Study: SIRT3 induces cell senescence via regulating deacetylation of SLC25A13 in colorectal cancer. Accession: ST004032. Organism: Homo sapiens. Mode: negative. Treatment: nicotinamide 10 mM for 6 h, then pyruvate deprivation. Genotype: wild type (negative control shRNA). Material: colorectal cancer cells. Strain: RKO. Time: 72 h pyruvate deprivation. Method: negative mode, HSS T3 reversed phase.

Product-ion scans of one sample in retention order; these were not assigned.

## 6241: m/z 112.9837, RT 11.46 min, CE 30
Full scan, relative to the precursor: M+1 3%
[mz 112.9841 intens 3, mz 97.9294 intens 14, mz 85.0276 intens 11, mz 84.9886 intens 3, mz 72.0073 intens 3, mz 69.0327 intens 13, mz 68.9939 intens 100]

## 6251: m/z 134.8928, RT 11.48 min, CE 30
[mz 134.8928 intens 100, mz 117.9173 intens 1, mz 108.0439 intens 1, mz 108.0374 intens 1, mz 106.0391 intens 2, mz 99.9239 intens 1, mz 93.0267 intens 1, mz 92.0236 intens 15, mz 65.0127 intens 1]

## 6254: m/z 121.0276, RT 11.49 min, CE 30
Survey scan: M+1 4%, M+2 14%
[mz 121.0277 intens 100, mz 108.0197 intens 1, mz 95.0230 intens 1, mz 94.0280 intens 17, mz 93.0328 intens 1, mz 79.0283 intens 1, mz 67.0282 intens 1, mz 66.0331 intens 1]

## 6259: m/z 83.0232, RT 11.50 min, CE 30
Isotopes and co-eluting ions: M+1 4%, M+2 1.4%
[mz 83.0232 intens 100, mz 66.9575 intens 5]

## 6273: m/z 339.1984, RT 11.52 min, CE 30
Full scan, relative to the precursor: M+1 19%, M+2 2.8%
[mz 339.1985 intens 100, mz 183.0104 intens 2]

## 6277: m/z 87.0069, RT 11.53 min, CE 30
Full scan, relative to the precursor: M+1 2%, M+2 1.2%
[mz 87.0069 intens 100, mz 82.9684 intens 2, mz 59.0118 intens 2]

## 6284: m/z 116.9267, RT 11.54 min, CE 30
[mz 116.9267 intens 100, mz 100.9241 intens 2, mz 99.9239 intens 14, mz 73.0278 intens 3]

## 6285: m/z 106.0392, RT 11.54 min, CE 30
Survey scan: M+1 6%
[mz 106.0392 intens 100, mz 65.9966 intens 1, mz 65.0127 intens 18, mz 64.0175 intens 12]

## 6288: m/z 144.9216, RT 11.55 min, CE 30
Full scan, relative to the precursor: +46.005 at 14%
[mz 118.0393 intens 90, mz 116.9190 intens 7, mz 115.9189 intens 98, mz 105.0440 intens 5, mz 102.0333 intens 15, mz 101.0590 intens 100, mz 100.9316 intens 22, mz 99.0796 intens 8, mz 83.0483 intens 98, mz 81.0330 intens 7]

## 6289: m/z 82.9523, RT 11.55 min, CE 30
[mz 82.9523 intens 100, mz 67.6267 intens 3, mz 66.9574 intens 4]

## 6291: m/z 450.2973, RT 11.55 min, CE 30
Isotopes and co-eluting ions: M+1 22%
[mz 450.2990 intens 100, mz 389.2441 intens 4, mz 254.2194 intens 9, mz 253.2530 intens 21, mz 253.2168 intens 75, mz 196.0364 intens 39, mz 140.0099 intens 23, mz 78.9572 intens 31, mz 50.0344 intens 4, mz 50.0318 intens 2]

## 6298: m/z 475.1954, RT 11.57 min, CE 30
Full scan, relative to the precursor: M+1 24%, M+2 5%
[mz 279.2318 intens 53, mz 278.2194 intens 70, mz 277.2159 intens 23, mz 251.2004 intens 70, mz 224.0681 intens 9, mz 214.0475 intens 2, mz 150.0625 intens 5, mz 149.0590 intens 100, mz 78.9572 intens 8]

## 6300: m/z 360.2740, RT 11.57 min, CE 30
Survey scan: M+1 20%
[mz 299.3282 intens 46, mz 293.1783 intens 100, mz 273.2255 intens 69, mz 238.0236 intens 52, mz 82.0829 intens 46]

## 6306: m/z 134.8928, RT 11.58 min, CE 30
[mz 134.8928 intens 100, mz 106.0392 intens 1, mz 99.9239 intens 2, mz 92.0236 intens 8, mz 68.0317 intens 1, mz 68.0275 intens 1, mz 65.0127 intens 1]

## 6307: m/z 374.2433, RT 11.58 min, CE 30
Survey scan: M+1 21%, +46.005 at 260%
[mz 374.3422 intens 1, mz 374.3222 intens 1, mz 374.2433 intens 100, mz 374.1444 intens 1]

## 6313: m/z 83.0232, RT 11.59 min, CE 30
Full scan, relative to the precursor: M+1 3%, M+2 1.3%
[mz 83.0232 intens 100, mz 66.9575 intens 6]

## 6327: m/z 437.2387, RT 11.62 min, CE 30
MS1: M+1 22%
[mz 255.2317 intens 11, mz 241.2162 intens 8, mz 240.2396 intens 3, mz 196.0365 intens 8, mz 152.9938 intens 29, mz 140.0099 intens 5, mz 78.9571 intens 15, mz 61.9866 intens 100]

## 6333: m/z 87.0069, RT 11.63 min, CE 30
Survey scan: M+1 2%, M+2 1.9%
[mz 87.0069 intens 100, mz 67.5487 intens 8, mz 67.5447 intens 31, mz 65.8899 intens 2, mz 57.7161 intens 2, mz 55.1842 intens 2, mz 51.8003 intens 2]

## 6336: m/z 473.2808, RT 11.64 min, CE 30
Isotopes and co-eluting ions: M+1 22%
[mz 473.2808 intens 100, mz 277.2161 intens 39, mz 214.0473 intens 1, mz 205.1587 intens 1, mz 196.0364 intens 4, mz 140.0099 intens 1, mz 78.9572 intens 1]

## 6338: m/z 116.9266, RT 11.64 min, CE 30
[mz 116.9267 intens 100, mz 100.9241 intens 2, mz 99.9239 intens 15, mz 73.0277 intens 2]

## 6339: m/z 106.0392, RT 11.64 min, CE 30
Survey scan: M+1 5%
[mz 106.0392 intens 100, mz 66.0079 intens 1, mz 65.0128 intens 22, mz 64.0175 intens 11]

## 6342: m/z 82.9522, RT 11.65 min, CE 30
[mz 82.9523 intens 100, mz 66.9574 intens 4]

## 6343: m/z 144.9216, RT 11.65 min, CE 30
[mz 118.0393 intens 100, mz 116.9191 intens 10, mz 115.9187 intens 90, mz 102.0329 intens 18, mz 101.0590 intens 93, mz 100.9316 intens 22, mz 99.0796 intens 6, mz 83.0484 intens 96, mz 81.0328 intens 8, mz 65.0127 intens 5]

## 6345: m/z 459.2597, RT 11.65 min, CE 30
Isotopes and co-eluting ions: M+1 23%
[mz 407.0450 intens 4, mz 374.2407 intens 4, mz 301.8211 intens 3, mz 289.2824 intens 4, mz 285.1898 intens 3, mz 152.9939 intens 14, mz 84.9492 intens 16, mz 84.0073 intens 100, mz 83.0232 intens 19, mz 82.9522 intens 13]

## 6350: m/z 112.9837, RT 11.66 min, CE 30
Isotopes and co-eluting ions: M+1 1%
[mz 112.9837 intens 3, mz 97.9295 intens 16, mz 85.0275 intens 6, mz 72.0073 intens 2, mz 69.0327 intens 10, mz 68.9939 intens 100]

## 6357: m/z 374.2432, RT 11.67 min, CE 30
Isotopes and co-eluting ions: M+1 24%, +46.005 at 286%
[mz 374.3426 intens 1, mz 374.3226 intens 1, mz 374.2434 intens 100, mz 374.1648 intens 1, mz 374.1447 intens 1]

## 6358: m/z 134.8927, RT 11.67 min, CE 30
[mz 134.8928 intens 100, mz 99.9238 intens 2, mz 92.0235 intens 5]

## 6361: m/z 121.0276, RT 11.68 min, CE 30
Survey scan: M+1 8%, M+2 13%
[mz 121.0276 intens 100, mz 108.0200 intens 2, mz 94.0279 intens 16, mz 93.0325 intens 1, mz 79.0282 intens 2, mz 67.0283 intens 1, mz 66.0331 intens 1, mz 65.9968 intens 1]

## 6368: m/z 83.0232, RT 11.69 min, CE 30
[mz 83.0232 intens 100, mz 67.6095 intens 2, mz 67.6055 intens 3, mz 66.9574 intens 10]

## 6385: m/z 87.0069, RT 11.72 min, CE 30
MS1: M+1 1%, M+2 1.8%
[mz 87.0069 intens 100, mz 60.9034 intens 2, mz 59.0119 intens 5, mz 52.0361 intens 2]

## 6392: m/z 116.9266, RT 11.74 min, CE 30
[mz 116.9266 intens 100, mz 100.9241 intens 2, mz 99.9239 intens 15, mz 73.0277 intens 2]

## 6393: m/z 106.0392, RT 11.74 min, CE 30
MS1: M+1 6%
[mz 106.0392 intens 100, mz 96.8369 intens 3, mz 65.0128 intens 20, mz 64.0175 intens 12]

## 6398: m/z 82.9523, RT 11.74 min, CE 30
[mz 82.9523 intens 100, mz 67.7344 intens 2, mz 66.9575 intens 5]

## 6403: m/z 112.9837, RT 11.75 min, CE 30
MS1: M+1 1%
[mz 112.9835 intens 8, mz 97.9295 intens 19, mz 85.0278 intens 9, mz 72.0077 intens 2, mz 69.0329 intens 7, mz 68.9940 intens 100]

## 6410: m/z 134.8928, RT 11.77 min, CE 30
[mz 134.8928 intens 100, mz 106.0390 intens 1, mz 99.9240 intens 2, mz 92.0236 intens 11, mz 65.0126 intens 1]

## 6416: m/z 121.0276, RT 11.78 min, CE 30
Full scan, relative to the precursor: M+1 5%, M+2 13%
[mz 121.0276 intens 100, mz 108.0197 intens 1, mz 94.0280 intens 17, mz 79.0284 intens 1, mz 67.0283 intens 1, mz 66.0332 intens 1, mz 65.9968 intens 1]

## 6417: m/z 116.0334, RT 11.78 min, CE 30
[mz 100.9241 intens 4, mz 99.9239 intens 100, mz 73.0277 intens 15]

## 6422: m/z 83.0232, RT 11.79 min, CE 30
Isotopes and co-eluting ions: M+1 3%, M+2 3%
[mz 83.0232 intens 100, mz 66.9574 intens 6]

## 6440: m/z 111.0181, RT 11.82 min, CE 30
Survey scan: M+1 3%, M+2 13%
[mz 111.0181 intens 100, mz 68.0123 intens 2, mz 67.0281 intens 6, mz 59.0121 intens 7]

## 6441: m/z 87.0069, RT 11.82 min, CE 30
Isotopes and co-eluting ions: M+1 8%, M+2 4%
[mz 87.0069 intens 100, mz 61.9815 intens 2, mz 59.0120 intens 2]

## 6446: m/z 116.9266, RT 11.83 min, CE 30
[mz 116.9267 intens 100, mz 100.9240 intens 2, mz 99.9239 intens 15, mz 73.0277 intens 2]

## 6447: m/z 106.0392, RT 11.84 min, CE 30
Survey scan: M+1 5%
[mz 106.0392 intens 100, mz 96.8337 intens 3, mz 65.0127 intens 19, mz 64.0175 intens 11]

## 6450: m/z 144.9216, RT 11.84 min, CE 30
[mz 119.0425 intens 5, mz 118.0392 intens 91, mz 116.9191 intens 10, mz 115.9189 intens 100, mz 102.0330 intens 10, mz 101.0589 intens 81, mz 100.9316 intens 26, mz 99.0797 intens 10, mz 83.0484 intens 87, mz 77.0126 intens 7]

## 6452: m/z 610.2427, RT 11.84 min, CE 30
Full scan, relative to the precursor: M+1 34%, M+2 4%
[mz 117.9267 intens 6, mz 116.9267 intens 100]

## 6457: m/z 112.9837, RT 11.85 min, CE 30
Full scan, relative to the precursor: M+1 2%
[mz 112.9841 intens 3, mz 97.9294 intens 20, mz 85.0276 intens 10, mz 84.9886 intens 2, mz 72.0074 intens 2, mz 71.0118 intens 2, mz 69.0326 intens 8, mz 68.9939 intens 100]

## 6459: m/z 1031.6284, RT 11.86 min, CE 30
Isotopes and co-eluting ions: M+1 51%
[mz 538.3128 intens 10, mz 479.2955 intens 15, mz 478.2922 intens 98, mz 254.2194 intens 9, mz 253.2161 intens 100, mz 224.0679 intens 9, mz 78.9572 intens 2]

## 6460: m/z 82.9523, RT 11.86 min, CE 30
[mz 82.9523 intens 100, mz 67.7248 intens 1, mz 66.9574 intens 4]

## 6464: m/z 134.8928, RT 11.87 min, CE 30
[mz 134.8928 intens 100, mz 117.9170 intens 1, mz 106.0392 intens 1, mz 99.9238 intens 2, mz 92.0236 intens 11, mz 65.0126 intens 1]

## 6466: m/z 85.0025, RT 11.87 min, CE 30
[mz 85.0025 intens 100, mz 68.9545 intens 18, mz 57.9916 intens 7]

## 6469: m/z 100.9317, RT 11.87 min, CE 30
[mz 100.9317 intens 100, mz 74.0228 intens 8, mz 73.0276 intens 10, mz 59.0119 intens 7, mz 58.0282 intens 4, mz 57.0330 intens 13]

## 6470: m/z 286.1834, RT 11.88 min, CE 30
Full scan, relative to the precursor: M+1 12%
[mz 258.0515 intens 51, mz 225.7996 intens 66, mz 222.9140 intens 43, mz 199.1191 intens 38, mz 89.8983 intens 36, mz 84.0435 intens 84, mz 59.0120 intens 100]

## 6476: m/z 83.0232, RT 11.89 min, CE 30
[mz 83.0232 intens 100, mz 67.9997 intens 1, mz 66.9574 intens 10]

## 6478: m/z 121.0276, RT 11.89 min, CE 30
[mz 121.0276 intens 100, mz 108.0198 intens 1, mz 94.0279 intens 18, mz 79.0283 intens 1, mz 79.0158 intens 1, mz 67.0283 intens 1, mz 66.0330 intens 1, mz 65.9967 intens 1]

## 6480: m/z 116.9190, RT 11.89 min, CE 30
[mz 100.9239 intens 16, mz 99.9239 intens 100, mz 73.0277 intens 20]

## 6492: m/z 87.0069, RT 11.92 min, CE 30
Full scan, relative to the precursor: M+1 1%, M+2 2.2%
[mz 87.0069 intens 100, mz 69.7621 intens 4, mz 69.7590 intens 3, mz 59.0120 intens 4, mz 52.5403 intens 2, mz 50.7074 intens 2]

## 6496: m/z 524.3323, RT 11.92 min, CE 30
[mz 464.3124 intens 18, mz 328.2350 intens 18, mz 327.2317 intens 100, mz 283.2419 intens 43, mz 214.0472 intens 15, mz 196.0365 intens 58, mz 152.9941 intens 11, mz 140.0100 intens 14, mz 78.9572 intens 26, mz 59.0121 intens 10]

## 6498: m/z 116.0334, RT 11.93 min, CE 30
[mz 100.9240 intens 4, mz 99.9239 intens 100, mz 73.0277 intens 15]

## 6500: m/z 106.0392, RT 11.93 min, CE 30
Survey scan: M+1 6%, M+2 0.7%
[mz 106.0392 intens 100, mz 69.6240 intens 1, mz 65.0127 intens 19, mz 64.0175 intens 12]

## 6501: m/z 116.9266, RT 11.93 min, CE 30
[mz 116.9267 intens 100, mz 100.9240 intens 2, mz 99.9239 intens 15, mz 73.0278 intens 2]

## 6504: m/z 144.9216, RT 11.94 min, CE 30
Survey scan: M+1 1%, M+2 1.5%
[mz 127.0384 intens 6, mz 118.0392 intens 100, mz 116.9189 intens 7, mz 115.9189 intens 87, mz 102.0331 intens 7, mz 101.0590 intens 69, mz 100.9318 intens 25, mz 83.0485 intens 72, mz 77.0128 intens 7, mz 72.9933 intens 4]

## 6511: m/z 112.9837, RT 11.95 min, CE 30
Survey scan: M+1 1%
[mz 112.9837 intens 4, mz 97.9294 intens 24, mz 85.0277 intens 9, mz 71.0234 intens 2, mz 69.0326 intens 10, mz 68.9939 intens 100]

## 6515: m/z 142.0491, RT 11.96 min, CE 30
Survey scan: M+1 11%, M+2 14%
[mz 142.0488 intens 100, mz 116.0236 intens 23, mz 115.0283 intens 8, mz 113.9241 intens 25, mz 101.8781 intens 6, mz 99.0430 intens 26, mz 72.0218 intens 7, mz 71.0479 intens 5]

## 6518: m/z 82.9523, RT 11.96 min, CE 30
[mz 82.9523 intens 100, mz 67.7260 intens 2, mz 66.9574 intens 5]

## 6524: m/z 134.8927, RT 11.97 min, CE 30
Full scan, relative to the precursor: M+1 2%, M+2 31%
[mz 134.8928 intens 100, mz 117.9173 intens 1, mz 108.0375 intens 1, mz 106.0392 intens 1, mz 99.9238 intens 2, mz 93.0324 intens 1, mz 92.0235 intens 13, mz 65.0127 intens 2]

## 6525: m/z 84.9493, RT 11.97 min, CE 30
[mz 84.9493 intens 100, mz 68.9545 intens 4, mz 57.9915 intens 1]

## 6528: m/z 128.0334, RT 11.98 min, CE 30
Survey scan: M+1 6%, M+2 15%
[mz 128.0334 intens 100, mz 101.0224 intens 3, mz 85.0276 intens 10, mz 84.0435 intens 1, mz 82.0280 intens 3]

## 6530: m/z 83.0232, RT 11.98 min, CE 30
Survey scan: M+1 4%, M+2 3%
[mz 83.0232 intens 100, mz 66.9575 intens 9]

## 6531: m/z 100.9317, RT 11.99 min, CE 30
[mz 100.9317 intens 100, mz 74.0229 intens 9, mz 73.0276 intens 8, mz 59.0120 intens 2, mz 58.0279 intens 6, mz 57.0329 intens 15]

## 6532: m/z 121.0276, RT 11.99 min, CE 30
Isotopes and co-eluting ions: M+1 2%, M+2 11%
[mz 121.0276 intens 100, mz 108.0198 intens 2, mz 94.0280 intens 16, mz 93.0328 intens 1, mz 79.0282 intens 1, mz 67.0283 intens 1, mz 66.0331 intens 1]

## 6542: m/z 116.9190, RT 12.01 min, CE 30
[mz 100.9241 intens 16, mz 99.9239 intens 100, mz 73.0277 intens 25]

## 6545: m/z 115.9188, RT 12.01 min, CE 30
[mz 115.9188 intens 100, mz 100.9239 intens 1, mz 99.9239 intens 32, mz 73.0277 intens 3]

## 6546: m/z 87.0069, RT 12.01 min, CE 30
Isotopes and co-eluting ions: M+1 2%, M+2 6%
[mz 87.0069 intens 100, mz 74.1074 intens 2, mz 59.0119 intens 3]

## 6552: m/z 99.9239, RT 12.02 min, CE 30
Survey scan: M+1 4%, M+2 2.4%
[mz 99.9240 intens 100, mz 73.0277 intens 3, mz 72.9915 intens 1, mz 59.0120 intens 1, mz 58.0282 intens 1, mz 57.0329 intens 3]

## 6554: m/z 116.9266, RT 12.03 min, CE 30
[mz 116.9266 intens 100, mz 100.9241 intens 2, mz 99.9239 intens 14, mz 73.0277 intens 2]

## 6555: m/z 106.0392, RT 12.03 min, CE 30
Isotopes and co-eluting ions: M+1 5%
[mz 106.0392 intens 100, mz 69.1273 intens 2, mz 65.0128 intens 18, mz 64.0175 intens 12]

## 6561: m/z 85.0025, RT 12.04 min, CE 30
[mz 85.0025 intens 100, mz 68.9545 intens 31, mz 57.9917 intens 7]

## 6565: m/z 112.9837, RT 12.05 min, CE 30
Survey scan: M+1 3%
[mz 112.9839 intens 5, mz 97.9295 intens 30, mz 85.0277 intens 9, mz 84.9886 intens 4, mz 71.0119 intens 2, mz 69.0327 intens 4, mz 68.9939 intens 100]

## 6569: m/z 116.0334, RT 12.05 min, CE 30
[mz 100.9242 intens 6, mz 99.9240 intens 100, mz 73.0277 intens 11]

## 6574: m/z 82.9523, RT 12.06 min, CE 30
[mz 82.9523 intens 100, mz 67.5676 intens 2, mz 66.9574 intens 4]

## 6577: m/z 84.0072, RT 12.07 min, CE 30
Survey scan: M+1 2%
[mz 68.9545 intens 100, mz 57.9915 intens 19, mz 55.0679 intens 4]

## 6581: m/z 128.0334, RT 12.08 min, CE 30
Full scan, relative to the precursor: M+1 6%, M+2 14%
[mz 128.0334 intens 100, mz 101.0225 intens 3, mz 85.0277 intens 10, mz 82.0280 intens 1]

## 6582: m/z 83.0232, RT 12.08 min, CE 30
[mz 83.0233 intens 100, mz 66.9575 intens 14]

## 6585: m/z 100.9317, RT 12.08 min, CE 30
[mz 100.9317 intens 100, mz 74.0228 intens 2, mz 73.0278 intens 5, mz 71.0120 intens 1, mz 59.0120 intens 2, mz 58.0280 intens 1, mz 57.0327 intens 6]

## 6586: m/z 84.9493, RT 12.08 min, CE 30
[mz 84.9493 intens 100, mz 68.9545 intens 4, mz 57.9916 intens 1]

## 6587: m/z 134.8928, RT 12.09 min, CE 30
[mz 134.8928 intens 100, mz 117.9168 intens 2, mz 99.9241 intens 2, mz 92.0236 intens 11, mz 65.0126 intens 2]

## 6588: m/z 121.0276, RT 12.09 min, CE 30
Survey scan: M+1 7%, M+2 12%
[mz 121.0276 intens 100, mz 108.0199 intens 1, mz 94.0280 intens 15, mz 80.0486 intens 1, mz 79.0282 intens 2, mz 67.0282 intens 1, mz 66.0330 intens 1]

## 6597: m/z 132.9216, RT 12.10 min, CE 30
[mz 132.9215 intens 10, mz 116.9189 intens 13, mz 115.9189 intens 100, mz 115.0018 intens 3, mz 107.0345 intens 15, mz 107.0238 intens 2, mz 106.0392 intens 3, mz 100.9318 intens 4, mz 92.0236 intens 5, mz 65.0128 intens 6]

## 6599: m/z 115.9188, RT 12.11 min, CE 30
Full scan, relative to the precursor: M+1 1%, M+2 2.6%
[mz 115.9189 intens 100, mz 100.9239 intens 2, mz 99.9239 intens 29, mz 73.0277 intens 2]

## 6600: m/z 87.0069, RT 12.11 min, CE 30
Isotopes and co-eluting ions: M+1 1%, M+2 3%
[mz 87.0069 intens 100, mz 59.0120 intens 4]

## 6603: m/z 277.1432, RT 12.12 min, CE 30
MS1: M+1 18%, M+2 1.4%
[mz 277.1433 intens 48, mz 233.1535 intens 9, mz 205.1581 intens 6, mz 190.9968 intens 3, mz 147.0070 intens 9, mz 135.0395 intens 5, mz 134.0354 intens 100, mz 127.1109 intens 47, mz 121.0276 intens 33, mz 107.0482 intens 5]

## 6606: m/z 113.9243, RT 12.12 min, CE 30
[mz 113.9244 intens 100, mz 97.9295 intens 33, mz 71.0484 intens 2, mz 59.0120 intens 1]

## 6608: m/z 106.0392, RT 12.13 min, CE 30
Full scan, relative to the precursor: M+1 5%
[mz 106.0392 intens 100, mz 69.1270 intens 2, mz 65.0127 intens 21, mz 64.0175 intens 12]

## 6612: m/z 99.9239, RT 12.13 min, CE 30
[mz 99.9239 intens 100, mz 59.0123 intens 1, mz 57.0329 intens 2]

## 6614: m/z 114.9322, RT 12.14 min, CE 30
[mz 114.9322 intens 42, mz 99.9239 intens 100, mz 97.9297 intens 7]

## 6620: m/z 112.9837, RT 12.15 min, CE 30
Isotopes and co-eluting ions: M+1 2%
[mz 112.9837 intens 6, mz 97.9294 intens 82, mz 85.0275 intens 9, mz 69.0327 intens 10, mz 68.9940 intens 100]

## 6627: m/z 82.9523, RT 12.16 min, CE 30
[mz 82.9523 intens 100, mz 66.9574 intens 4]

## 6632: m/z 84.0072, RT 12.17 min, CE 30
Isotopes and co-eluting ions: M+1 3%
[mz 68.9545 intens 100, mz 62.9157 intens 3, mz 57.9915 intens 7, mz 52.9596 intens 3]

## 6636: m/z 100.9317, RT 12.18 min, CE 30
[mz 100.9317 intens 100, mz 93.0796 intens 1, mz 59.0119 intens 1, mz 58.0281 intens 1, mz 57.0327 intens 2]

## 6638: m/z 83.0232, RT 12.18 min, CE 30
[mz 83.0232 intens 100, mz 66.9575 intens 21]

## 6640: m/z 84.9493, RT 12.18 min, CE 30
[mz 84.9493 intens 100, mz 68.9545 intens 4]
